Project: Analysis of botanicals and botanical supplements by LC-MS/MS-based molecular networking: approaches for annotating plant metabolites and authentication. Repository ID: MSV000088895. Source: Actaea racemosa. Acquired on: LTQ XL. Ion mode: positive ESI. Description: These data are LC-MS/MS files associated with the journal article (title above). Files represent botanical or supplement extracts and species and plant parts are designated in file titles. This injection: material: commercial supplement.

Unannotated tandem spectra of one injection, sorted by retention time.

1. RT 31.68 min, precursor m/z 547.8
strong (>30%): 249.0 266.7 407.1 408.2 411.4 479.0 515.7 531.5
medium (5-30%): 277.3 327.3 379.3 410.8 455.4 530.4

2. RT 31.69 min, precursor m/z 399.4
strong (>30%): 296.3
medium (5-30%): 273.3 299.2 311.4 324.2 331.1 339.2 367.2 381.4 383.5
weak (<5%): 195.1 315.3 355.2 380.5

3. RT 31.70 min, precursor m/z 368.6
strong (>30%): 301.1 337.3 368.6
medium (5-30%): 201.2 233.0 266.2 299.9 310.8 311.4 320.1 323.4 324.5 336.1 351.3

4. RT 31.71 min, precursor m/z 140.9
strong (>30%): 96.8 98.9 109.0 123.1
medium (5-30%): 78.7 92.8 93.8 96.0 110.0 112.6
weak (<5%): 55.0 67.9 82.8 122.1

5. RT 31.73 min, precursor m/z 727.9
strong (>30%): 591.1 658.9 667.4 669.8 670.8 727.6
medium (5-30%): 291.5 454.0 462.4 475.9 576.9 695.9 709.8 710.9

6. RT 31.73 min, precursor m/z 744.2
strong (>30%): 683.9 725.9
medium (5-30%): 572.8 607.8 641.8 657.5 662.9 669.6 670.8 682.1 685.2 685.9 711.9 726.8

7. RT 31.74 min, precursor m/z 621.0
strong (>30%): 469.3 545.8 560.5 589.4 602.5
medium (5-30%): 311.6 406.6 484.9 493.4 552.3 553.2 561.5 563.2 607.2

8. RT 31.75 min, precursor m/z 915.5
strong (>30%): 469.4 855.0
medium (5-30%): 778.6 815.1 826.7 846.4 856.1 857.0 883.8 896.9
weak (<5%): 767.9 798.2 852.8 897.9

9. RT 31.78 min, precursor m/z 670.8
strong (>30%): 425.9 456.7 469.7 470.3 496.4 534.1 602.0 603.1 607.5 611.7 638.6 652.7 655.3 662.9

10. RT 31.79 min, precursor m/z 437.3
strong (>30%): 301.4 369.1 405.4 437.2
medium (5-30%): 237.3 419.3
weak (<5%): 153.0 159.0 232.9 279.2 335.4 362.5 379.3 413.5

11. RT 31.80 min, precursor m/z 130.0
strong (>30%): 74.0 99.9 130.0
medium (5-30%): 57.0 97.9 101.9
weak (<5%): 83.8 87.9 117.7

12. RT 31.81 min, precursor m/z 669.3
strong (>30%): 311.4 465.1 601.0 637.5 651.5 660.6
medium (5-30%): 283.3 451.2 485.6 532.8 569.9 636.6 652.7 669.3

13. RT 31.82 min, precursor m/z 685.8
strong (>30%): 481.2 548.9 559.2 617.1 625.7 653.6 654.9 667.6 669.0 685.4
medium (5-30%): 499.3 501.7 627.7 666.7

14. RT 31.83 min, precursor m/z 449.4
strong (>30%): 289.0 290.0 337.4 364.5 381.1 389.4 391.5 417.1
medium (5-30%): 141.0 312.7 363.9 365.3 405.0 408.0

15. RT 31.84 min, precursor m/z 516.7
strong (>30%): 335.3 340.0 359.4 375.8 376.7 414.6 432.9 448.0 449.1 457.4 484.1 485.4 498.7 516.8

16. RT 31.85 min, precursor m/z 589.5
strong (>30%): 453.0 520.8 543.4 557.6 570.6 571.6 589.6
medium (5-30%): 413.4 455.0 489.4 501.6 531.3 558.7 564.9

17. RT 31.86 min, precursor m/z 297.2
strong (>30%): 261.4 265.1 279.2 281.0
medium (5-30%): 94.9 135.0 195.2 205.2 209.2 223.1 227.1 229.1 239.2 252.6

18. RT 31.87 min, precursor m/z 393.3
strong (>30%): 361.3 393.3
medium (5-30%): 223.0 281.2 290.4 325.1 333.3 335.3 347.1 352.3 360.3 375.4 376.3
weak (<5%): 257.1

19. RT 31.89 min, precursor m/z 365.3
strong (>30%): 185.0 202.9 262.3 307.2
medium (5-30%): 237.2 243.1 290.3 297.1 305.2 320.2 333.2 347.3 348.2 351.5

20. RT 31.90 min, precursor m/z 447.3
strong (>30%): 140.8 148.9 288.8 307.1 363.3 378.8
medium (5-30%): 279.1 288.2 310.9 343.2 389.3 415.4 429.3 431.0

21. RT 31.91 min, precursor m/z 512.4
strong (>30%): 365.0 425.3 479.4 495.6
medium (5-30%): 294.5 326.5 327.2 392.8 408.6 410.6 444.1 490.6 493.5 502.6

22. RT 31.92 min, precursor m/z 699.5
strong (>30%): 630.9 641.7 699.6
medium (5-30%): 394.7 417.4 527.5 551.8 563.1 663.5 667.6 677.5 680.7 681.6 682.8

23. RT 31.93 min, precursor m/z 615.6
strong (>30%): 179.0 363.2 531.5
medium (5-30%): 176.9 195.1 263.1 279.2 478.9 532.5 547.1 557.7 597.7 615.6
weak (<5%): 364.4

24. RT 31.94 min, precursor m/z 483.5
strong (>30%): 329.2 343.3
medium (5-30%): 170.9 344.3 451.5 464.6 465.4 483.4
weak (<5%): 189.1 330.2 423.4 445.6 453.2 466.3

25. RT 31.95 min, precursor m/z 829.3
strong (>30%): 692.7 761.2 768.9 769.9 770.8 796.9 797.9 810.9 811.8
medium (5-30%): 628.9 713.6 767.7 771.8 799.3

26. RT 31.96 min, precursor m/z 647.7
strong (>30%): 335.5 341.3 363.4 470.4 481.7 539.5 574.2 587.7 614.8 615.7 616.8 629.5 637.7 647.6

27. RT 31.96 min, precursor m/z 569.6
strong (>30%): 569.4
medium (5-30%): 254.7 272.4 282.5 324.8 367.4 371.6 386.6 501.1 505.1 537.5 551.4
weak (<5%): 433.1 535.2

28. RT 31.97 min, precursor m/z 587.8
strong (>30%): 451.4 519.1 555.5 569.4 578.6 587.6
medium (5-30%): 443.4 450.8 455.3 469.8 529.5 570.5 571.1 575.0

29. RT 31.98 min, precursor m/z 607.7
strong (>30%): 267.1 292.9 480.9 538.9 547.3 575.6 588.8 590.7 607.3
medium (5-30%): 325.4 445.4 471.5 571.0 608.0

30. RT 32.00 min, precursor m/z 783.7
strong (>30%): 647.2 725.8 765.9
medium (5-30%): 530.9 531.5 601.7 699.8 700.9 724.9 740.0 747.4 752.0 756.0 767.1

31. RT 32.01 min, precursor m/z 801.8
strong (>30%): 740.9 741.8 742.7 754.8 768.6 769.8 783.0 784.0
medium (5-30%): 627.8 665.3 713.9 733.2 740.2 801.8

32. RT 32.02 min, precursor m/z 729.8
strong (>30%): 455.0 669.6 670.9 671.8 697.8 699.6 711.7 729.5
medium (5-30%): 566.6 661.1 662.0 683.8 686.1 710.6

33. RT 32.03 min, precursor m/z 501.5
strong (>30%): 255.4 329.1 441.3 469.3 483.6 501.6
medium (5-30%): 283.2 345.4 365.0 383.5 412.5 413.6 433.1 482.8

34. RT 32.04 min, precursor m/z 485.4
strong (>30%): 329.2 330.2 343.5 344.2 453.3
medium (5-30%): 170.9 197.0 345.2 413.2 442.3 452.3 466.3 467.4 476.0

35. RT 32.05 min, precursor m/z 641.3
strong (>30%): 437.3 505.0 573.1
medium (5-30%): 283.2 387.4 388.3 390.1 406.3 413.4 572.4 595.3 608.7 609.5 622.5

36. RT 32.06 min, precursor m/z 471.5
strong (>30%): 329.2 330.2
medium (5-30%): 173.1 219.1 331.2 387.3 403.0 405.0 439.3 471.5
weak (<5%): 135.0 171.1 383.3 397.3

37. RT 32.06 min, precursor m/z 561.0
strong (>30%): 493.3 501.4 503.5 528.4 529.6 543.4
medium (5-30%): 227.1 363.6 405.4 424.9 470.4 473.2 492.6 544.7

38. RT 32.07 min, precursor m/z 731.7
strong (>30%): 475.4 531.4 573.5 595.0 671.7 696.1 697.1 713.6
medium (5-30%): 503.3 643.7 657.7 670.9 723.0 731.5

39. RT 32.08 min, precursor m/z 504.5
strong (>30%): 282.2 437.2 471.5 472.4 473.1
medium (5-30%): 351.5 368.9 416.0 417.1 435.9 459.6 461.6 485.6 489.8

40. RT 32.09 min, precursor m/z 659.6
strong (>30%): 455.3 590.9 627.2 641.6 659.6
medium (5-30%): 281.9 318.0 423.2 541.5 579.3 601.0 601.7 628.9 650.4

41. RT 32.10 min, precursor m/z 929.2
strong (>30%): 868.8
medium (5-30%): 644.3 672.6 792.8 796.9 860.9 871.0 871.7 882.8 884.5 893.4 896.7 910.5 911.7

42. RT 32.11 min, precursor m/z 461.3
strong (>30%): 149.0 155.2 288.4 289.1 302.8 307.0 321.2 325.3 389.3 393.1 426.1 429.4 443.2 445.2

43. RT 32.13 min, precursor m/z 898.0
strong (>30%): 837.8 838.8 840.0 879.9
medium (5-30%): 711.7 739.9 768.2 781.9 809.9 829.3 830.1 836.1 841.1 866.0

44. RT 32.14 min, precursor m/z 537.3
strong (>30%): 281.3 282.4 469.5
medium (5-30%): 299.3 362.9 450.0 477.3 492.2 504.3 505.5 518.6 519.5 528.2 532.3

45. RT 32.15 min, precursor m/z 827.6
strong (>30%): 570.6 767.4 768.1 769.0 769.8 795.7 808.9 809.8
medium (5-30%): 569.6 599.5 683.8 712.0 781.7 800.3

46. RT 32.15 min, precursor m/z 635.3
strong (>30%): 236.2 323.8 408.4 435.7 499.2 566.9 598.7 603.8 604.7 617.6 629.7 635.4
medium (5-30%): 482.0 483.6

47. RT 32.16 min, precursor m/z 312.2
strong (>30%): 212.7 222.8 227.0 244.0 253.2 254.2 268.9 270.2 279.2 280.3 293.3 294.5 312.3
medium (5-30%): 176.0

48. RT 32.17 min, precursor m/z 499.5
strong (>30%): 362.8 430.9
medium (5-30%): 227.0 325.0 330.4 397.4 439.4 465.8 466.7 467.4 468.3 481.4 490.6 499.2

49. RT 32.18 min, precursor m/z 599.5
strong (>30%): 203.1 354.2 463.1 471.7 530.7 567.5 582.1
medium (5-30%): 196.8 253.3 336.8 482.6 539.6 583.3 599.8

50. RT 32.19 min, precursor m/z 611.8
strong (>30%): 611.6
medium (5-30%): 360.1 423.5 463.6 479.6 525.4 542.9 551.6 579.5
weak (<5%): 355.6 475.0 534.7 563.6 580.4

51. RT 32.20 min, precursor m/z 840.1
strong (>30%): 583.3 751.8 781.9 782.9 821.9
medium (5-30%): 569.8 681.9 709.8 739.7 780.0 781.1 793.7 803.7 823.0

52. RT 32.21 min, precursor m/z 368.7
strong (>30%): 301.2 337.4 368.5
medium (5-30%): 232.7 311.3 324.4 327.1 336.7 351.1
weak (<5%): 216.9 223.2 255.1 307.2 308.2

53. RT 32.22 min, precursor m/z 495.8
strong (>30%): 427.1 463.4 495.6
medium (5-30%): 270.2 333.4 359.0 360.1 428.1 435.2 437.4 449.1 464.3 477.5 486.3

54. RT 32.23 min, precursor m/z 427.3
strong (>30%): 301.2 315.1 324.5 359.1 366.4 394.5 395.3
medium (5-30%): 185.0 192.2 295.3 352.4 358.1 367.3 409.3

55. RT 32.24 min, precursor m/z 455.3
strong (>30%): 315.1 329.3 387.2 422.6 423.5 446.4
medium (5-30%): 171.0 210.0 310.4 343.3 380.4 436.4 437.5 438.4

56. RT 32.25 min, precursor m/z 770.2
strong (>30%): 711.9 712.8
medium (5-30%): 685.4 702.0 709.8 711.1 736.4 737.6 738.4 751.8 754.3 760.9
weak (<5%): 632.7 752.8

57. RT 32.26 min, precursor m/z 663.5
strong (>30%): 551.4 607.4 627.4 644.6 645.4 663.7
medium (5-30%): 336.7 441.4 495.4 497.4 587.5 591.3 594.9 646.4

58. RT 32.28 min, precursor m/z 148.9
strong (>30%): 80.8 93.0 107.0 116.8 121.0 131.0 148.9
medium (5-30%): 103.9 105.0 106.0 115.7 118.8 120.2 135.1

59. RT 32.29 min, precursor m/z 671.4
strong (>30%): 652.7 671.5
medium (5-30%): 540.5 583.4 603.0 613.7 626.6 634.9 638.8 639.7 653.7 657.9 659.3 662.7

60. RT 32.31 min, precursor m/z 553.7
strong (>30%): 313.2 521.4 553.6
medium (5-30%): 254.1 268.2 296.4 314.2 465.4 485.1 486.1 493.4 507.4 523.6 535.1

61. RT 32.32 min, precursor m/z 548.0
strong (>30%): 221.0 267.0 277.1 387.3 473.5 479.2 489.6 491.4 501.5 515.3 516.3 526.8 529.7 531.9

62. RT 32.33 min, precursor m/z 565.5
strong (>30%): 281.3 282.3 309.3 310.4 547.5
medium (5-30%): 299.4 327.3 428.9 497.4 532.2 533.5 565.5
weak (<5%): 548.5 556.7

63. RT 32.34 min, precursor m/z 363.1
strong (>30%): 226.8
medium (5-30%): 294.8 303.4 305.3 331.1 342.0 363.4
weak (<5%): 158.9 243.1 275.1 317.7 344.5 345.2 346.2

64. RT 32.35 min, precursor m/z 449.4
strong (>30%): 313.0 337.3 364.1 365.2 381.0 391.3 405.3 412.7 417.2
medium (5-30%): 141.0 361.3 389.4 431.7 440.8

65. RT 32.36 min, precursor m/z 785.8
strong (>30%): 725.7 726.8 727.9 753.6
medium (5-30%): 532.5 533.7 697.8 711.8 717.3 739.9 741.7 766.9 767.7 785.5

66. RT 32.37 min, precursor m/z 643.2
strong (>30%): 231.9 335.5 341.2 487.0 506.7 516.9 531.5 571.9 585.6 610.7 611.8 624.7 625.8 643.6

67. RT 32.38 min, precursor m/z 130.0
strong (>30%): 99.8
medium (5-30%): 73.9 101.8 130.1
weak (<5%): 56.9 84.1 98.0 111.9 116.6

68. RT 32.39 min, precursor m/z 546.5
strong (>30%): 192.9 410.8 412.6 478.9 487.7 489.3 494.3 499.9 501.5 514.9 524.1 527.7 528.8 529.5

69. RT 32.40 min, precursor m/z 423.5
strong (>30%): 286.9 354.9 363.2 365.3 382.2 391.2 405.5 406.4
medium (5-30%): 323.4 339.3 341.2 345.3 392.5 393.6

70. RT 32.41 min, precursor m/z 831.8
strong (>30%): 684.9 743.9 747.7 763.5 770.6 772.1 773.0 776.5 795.9 799.0 813.0 813.9 819.6 831.9

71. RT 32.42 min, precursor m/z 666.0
strong (>30%): 340.1 392.5 415.1 519.5 530.3 545.5 597.2 600.8 605.7 621.2 633.5 635.7 647.7 649.7

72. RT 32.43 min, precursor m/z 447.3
strong (>30%): 288.9 363.3 378.8
medium (5-30%): 141.1 148.9 242.7 279.1 310.8 389.4 411.3 415.3 429.1 431.1 447.4

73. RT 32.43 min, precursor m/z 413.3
strong (>30%): 301.2
medium (5-30%): 135.0 171.0 189.2 217.2 302.4 329.2 339.3 345.0 356.4 380.5 381.3
weak (<5%): 260.3 413.4

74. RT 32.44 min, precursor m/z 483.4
strong (>30%): 329.2 343.2
medium (5-30%): 170.8 415.1 451.4 465.3 483.4
weak (<5%): 227.2 236.1 339.4 349.9 353.4 427.2 450.0

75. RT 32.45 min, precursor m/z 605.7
strong (>30%): 537.2 605.3
medium (5-30%): 293.3 335.5 347.6 383.5 401.9 411.7 469.1 475.1 543.7 573.6 587.4 588.2

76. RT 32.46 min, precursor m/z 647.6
strong (>30%): 550.8 578.9 614.7 615.5 629.7 647.7
medium (5-30%): 473.0 479.1 485.4 511.1 527.4 559.6 586.5 589.8

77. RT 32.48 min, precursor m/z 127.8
strong (>30%): 97.9
medium (5-30%): 66.9 81.7 94.9 96.6 99.7 109.0 113.9
weak (<5%): 95.8 110.0

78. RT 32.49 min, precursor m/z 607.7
strong (>30%): 267.0 539.2 575.5 599.9
medium (5-30%): 249.3 325.4 407.7 441.1 470.8 474.3 549.6 590.6 598.1 607.6

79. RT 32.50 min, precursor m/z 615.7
strong (>30%): 178.9 195.0 279.2 363.3 531.5 532.6
medium (5-30%): 176.9 180.0 263.0 280.2 364.2 547.0 583.5 615.4

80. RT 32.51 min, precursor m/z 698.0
strong (>30%): 413.3 521.5 628.9 697.6
medium (5-30%): 445.4 557.4 561.1 578.5 609.5 637.6 639.3 664.6 666.5 669.5

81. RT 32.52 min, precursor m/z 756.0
strong (>30%): 687.0 697.8 698.9 723.8 737.9 739.1
medium (5-30%): 354.2 440.2 462.6 494.1 584.0 619.1 670.3 712.7

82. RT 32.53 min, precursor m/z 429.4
strong (>30%): 165.0 309.4 341.0
medium (5-30%): 163.3 205.1 317.2 325.4 358.7 361.1 393.4 397.2 410.4 411.5 429.4

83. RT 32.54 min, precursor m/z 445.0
strong (>30%): 325.3 376.9 412.3 426.6 429.0
medium (5-30%): 199.3 311.4 341.1 352.4 362.7 387.3 400.4 413.1 427.4

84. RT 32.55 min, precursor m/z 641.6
strong (>30%): 283.4 334.7 387.3 388.4 437.4 504.9 573.1 609.7 641.5
medium (5-30%): 369.3 405.3 407.2 538.5 576.8

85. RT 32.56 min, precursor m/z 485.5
strong (>30%): 329.3 330.1 344.3 452.6 453.4
medium (5-30%): 170.9 196.9 326.8 343.4 359.1 411.4 449.5 466.7 467.4

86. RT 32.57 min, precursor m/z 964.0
strong (>30%): 683.5
medium (5-30%): 521.4 684.6 801.7
weak (<5%): 522.5

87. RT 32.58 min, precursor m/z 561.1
strong (>30%): 295.5 392.9 425.1 493.1 529.6 542.7 543.6 551.9 561.5
medium (5-30%): 309.2 335.5 412.0 527.1 528.5

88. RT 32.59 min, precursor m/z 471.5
strong (>30%): 219.1 329.2 330.2 331.3 387.4 403.2 405.1
medium (5-30%): 135.1 284.1 327.0 371.2 413.3 439.3 471.6

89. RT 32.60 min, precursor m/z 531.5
strong (>30%): 273.2 345.2
medium (5-30%): 291.2 463.0 512.8 513.4 531.6
weak (<5%): 166.9 185.1 278.1 317.9 363.2 446.5 499.5

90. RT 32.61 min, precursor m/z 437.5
strong (>30%): 301.2 369.1 437.3
medium (5-30%): 326.2 349.3 377.3 379.2 405.4 419.3
weak (<5%): 225.2 277.4 293.3 353.1 422.9

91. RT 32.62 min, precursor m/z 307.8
strong (>30%): 149.0
medium (5-30%): 141.0 167.0 219.3 247.1 248.9 260.9 275.1 289.1
weak (<5%): 183.2 209.1 233.0 240.2 291.2
